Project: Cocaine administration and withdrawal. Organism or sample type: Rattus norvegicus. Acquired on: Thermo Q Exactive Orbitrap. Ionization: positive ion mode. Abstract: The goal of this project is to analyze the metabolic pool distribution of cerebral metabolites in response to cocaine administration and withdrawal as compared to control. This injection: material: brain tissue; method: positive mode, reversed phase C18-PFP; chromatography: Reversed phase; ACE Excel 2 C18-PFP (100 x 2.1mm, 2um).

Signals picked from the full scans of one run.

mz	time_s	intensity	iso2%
249.2	120	8.6e4	-
164.9	120	6.1e4	-
445.8	120	4.6e4	-
155.1	120	3.2e4	-
435.2	120	3.0e4	-
434.3	120	6.3e4	-
164.1	120	3.1e4	-
532.3	120	3.1e4	-
524.8	121	5.3e4	-
420.2	121	3.2e4	-
403.8	121	3.9e4	-
601.4	122	9.1e4	-
492.1	122	7.5e4	-
242.1	122	7.4e4	-
361.4	122	6.1e4	-
674.3	122	4.1e4	-
437.5	122	3.8e4	-
320.1	122	3.1e4	-
602.4	122	8.5e4	-
237.2	122	4.2e4	-
319.1	122	4.1e4	-
382.0	122	9.2e4	-
238.2	122	5.8e4	-
478.6	122	4.0e4	-
520.0	123	5.8e4	-
378.9	123	4.4e4	-
381.3	123	4.1e4	-
184.2	123	4.0e4	-
536.9	123	3.2e4	-
357.5	123	1.4e5	-
374.2	123	9.9e4	-
178.2	123	3.5e4	-
405.2	123	3.1e4	-
512.2	124	1.1e5	-
257.2	124	7.1e4	-
545.9	124	6.4e4	-
380.2	124	4.6e4	-
698.8	124	4.0e4	-
203.1	124	3.6e4	-
409.6	124	3.4e4	-
180.2	124	8.1e4	-
578.1	124	6.7e4	-
428.0	124	5.3e4	-
201.1	124	5.2e4	-
452.3	124	4.4e4	-
666.0	125	1.4e5	-
232.2	125	5.3e4	-
233.2	125	3.9e4	-
264.0	125	3.9e4	-
364.2	125	3.3e4	-
419.9	125	1.1e5	-
229.1	125	9.1e4	-
629.0	125	4.0e4	-
230.0	125	3.7e4	-
231.1	125	3.3e4	-
315.2	125	3.2e4	-
204.2	125	3.1e4	-
212.1	125	1.2e5	-
210.1	125	9.8e4	-
597.8	125	4.6e4	-
228.3	125	4.6e4	-
211.2	125	3.9e4	-
447.9	125	3.7e4	-
598.6	125	3.6e4	-
293.2	125	3.6e4	-
429.1	125	3.0e4	-
457.9	126	3.2e4	-
746.6	126	3.1e4	-
713.8	126	5.0e4	-
261.1	126	4.4e4	-
657.5	126	4.2e4	-
152.2	126	4.1e4	-
591.5	126	3.3e4	-
186.1	127	8.2e4	-
591.0	127	3.0e4	-
237.2	127	7.2e4	-
645.6	127	3.0e4	-
368.1	127	1.0e5	-
555.3	127	9.0e4	15
416.8	127	6.0e4	-
471.0	127	5.9e4	-
238.9	127	5.8e4	-
482.6	127	4.4e4	-
627.2	127	4.2e4	-
475.3	127	3.9e4	-
679.2	127	3.8e4	-
92.4	127	3.5e4	-
493.0	127	3.4e4	-
624.8	128	1.4e5	-
542.0	128	7.0e4	-
471.6	128	5.4e4	-
510.2	128	4.4e4	-
504.7	128	4.3e4	-
375.2	128	4.0e4	-
511.2	128	3.3e4	-
408.2	128	3.3e4	-
502.4	128	3.2e4	-
937.1	128	4.1e4	-
240.1	128	3.4e4	-
357.9	129	1.3e5	-
417.4	129	5.1e4	-
374.3	129	3.5e4	-
295.2	129	3.4e4	-
423.4	129	1.2e5	-
380.7	129	6.8e4	-
570.5	129	4.1e4	-
634.5	129	3.6e4	-
393.4	129	3.0e4	-
258.9	129	5.0e4	-
279.7	129	4.3e4	-
393.2	129	3.9e4	-
445.7	130	4.0e4	-
280.2	130	3.5e4	-
413.2	130	3.1e4	-
445.3	130	4.1e4	-
187.0	130	4.1e4	-
360.2	130	3.3e4	-
202.0	131	4.3e4	-
501.2	131	3.6e4	-
229.2	131	3.5e4	-
218.1	131	3.3e4	-
794.6	131	3.0e4	-
588.5	131	5.3e4	-
499.3	131	3.5e4	-
253.2	131	7.2e4	-
416.1	131	3.6e4	-
239.2	131	3.0e4	-
300.4	132	6.9e4	-
654.9	132	3.4e4	-
436.0	132	3.2e4	-
192.2	133	7.3e4	-
301.3	133	6.9e4	-
269.9	133	4.4e4	-
193.2	133	4.3e4	-
743.4	133	4.0e4	-
599.5	133	3.9e4	-
213.0	133	9.6e4	-
403.0	133	7.1e4	-
399.0	133	5.2e4	-
491.1	133	3.6e4	-
313.0	133	2.9e4	-
397.9	134	9.2e4	-
264.8	134	5.8e4	-
808.3	134	4.3e4	-
909.5	134	3.4e4	-
288.2	134	1.4e5	-
816.9	134	1.4e5	-
817.7	134	1.1e5	-
354.2	134	7.1e4	-
281.2	134	6.5e4	-
117.2	134	4.5e4	-
432.0	134	4.3e4	-
869.9	134	4.0e4	-
223.1	134	9.2e4	-
298.2	134	5.1e4	-
265.2	134	3.8e4	-
443.1	134	3.6e4	-
335.9	134	3.4e4	-
99.1	134	3.1e4	-
261.2	135	4.1e4	-
525.7	135	3.1e4	-
164.1	135	6.0e4	-
457.4	135	4.2e4	-
147.1	135	4.0e4	-
456.5	136	6.4e4	-
459.3	136	5.5e4	-
95.4	136	6.6e4	-
613.0	136	3.2e4	-
645.9	137	8.1e4	-
295.1	137	5.5e4	-
741.6	137	3.7e4	-
435.1	137	3.0e4	-
579.9	137	3.0e4	-
467.0	137	3.0e4	-
368.4	137	9.4e4	-
337.1	137	3.5e4	-
551.9	137	3.2e4	-
621.2	137	3.1e4	-
301.3	138	9.9e4	-
442.6	138	6.3e4	-
764.5	139	5.0e4	-
229.2	139	3.2e4	-
367.9	139	1.4e5	-
481.9	139	4.7e4	-
556.6	140	3.6e4	-
300.2	140	7.3e4	-
95.0	140	3.5e4	-
253.2	140	3.4e4	-
222.1	141	4.7e4	-
476.5	141	5.8e4	-
206.2	141	5.4e4	-
761.0	141	4.4e4	-
507.0	141	4.2e4	-
460.1	142	5.8e4	-
306.3	142	9.5e4	-
574.3	142	7.0e4	-
194.1	142	6.8e4	-
356.1	142	3.9e4	-
243.0	142	3.2e4	-
593.0	142	6.8e4	20
